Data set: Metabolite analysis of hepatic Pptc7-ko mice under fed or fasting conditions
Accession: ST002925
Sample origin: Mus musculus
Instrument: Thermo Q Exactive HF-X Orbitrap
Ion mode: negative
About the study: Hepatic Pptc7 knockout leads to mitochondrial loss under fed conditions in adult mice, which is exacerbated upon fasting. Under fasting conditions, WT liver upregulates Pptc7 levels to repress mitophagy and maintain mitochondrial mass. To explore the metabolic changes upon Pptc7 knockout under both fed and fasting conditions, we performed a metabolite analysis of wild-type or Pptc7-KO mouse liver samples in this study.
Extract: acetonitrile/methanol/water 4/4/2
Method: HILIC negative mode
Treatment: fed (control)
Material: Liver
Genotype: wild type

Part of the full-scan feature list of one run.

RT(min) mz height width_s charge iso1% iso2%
2.23 512.7835 6.5e5 10 1 45 -
2.23 448.8459 6.4e5 6 - - -
2.23 115.0754 6.2e5 18 - - -
2.23 236.9180 5.7e5 23 - - -
2.23 254.9995 5.6e5 7 - - -
2.23 269.2484 5.5e5 13 - - -
2.24 293.9449 3.8e6 13 - - -
2.24 430.8349 3.7e6 8 1 25 20
2.24 142.9976 3.4e6 46 1 9 -
2.24 572.8049 3.2e6 11 1 35 26
2.24 294.9419 2.4e6 12 - - -
2.24 112.9869 2.1e6 43 - - -
2.24 452.8168 1.8e6 20 1 33 25
2.24 412.8245 1.5e6 10 1 29 26
2.24 158.0813 1.5e6 39 - - -
2.24 295.8872 1.4e6 11 - - -
2.24 155.9460 1.3e6 35 - - -
2.24 742.5391 1.1e6 10 1 60 -
2.24 227.2012 9.8e5 18 - - -
2.24 177.0216 9.1e5 5 - - -
2.24 789.5266 9.0e5 6 - - -
2.24 305.0000 7.9e5 6 - - -
2.24 386.0770 7.5e5 7 - - -
2.24 137.0346 7.5e5 19 - - -
2.24 166.0534 7.4e5 28 - - -
2.24 490.8014 7.1e5 7 - - -
2.24 328.9634 6.8e5 7 - - -
2.24 143.1068 6.5e5 14 - - -
2.24 231.0190 6.2e5 12 - - -
2.24 457.2289 5.5e5 8 - - -
2.24 833.5165 5.5e5 16 - - -
2.25 173.0083 3.2e6 49 - - -
2.25 129.0183 3.2e6 20 - - -
2.25 470.8277 1.7e6 11 - - -
2.25 115.0390 1.3e6 7 - - -
2.25 157.1225 9.6e5 17 - - -
2.25 201.1126 8.0e5 7 - - -
2.25 398.1315 7.6e5 9 - - -
2.25 85.0284 6.5e5 35 - - -
2.26 188.9854 6.6e5 19 - - -
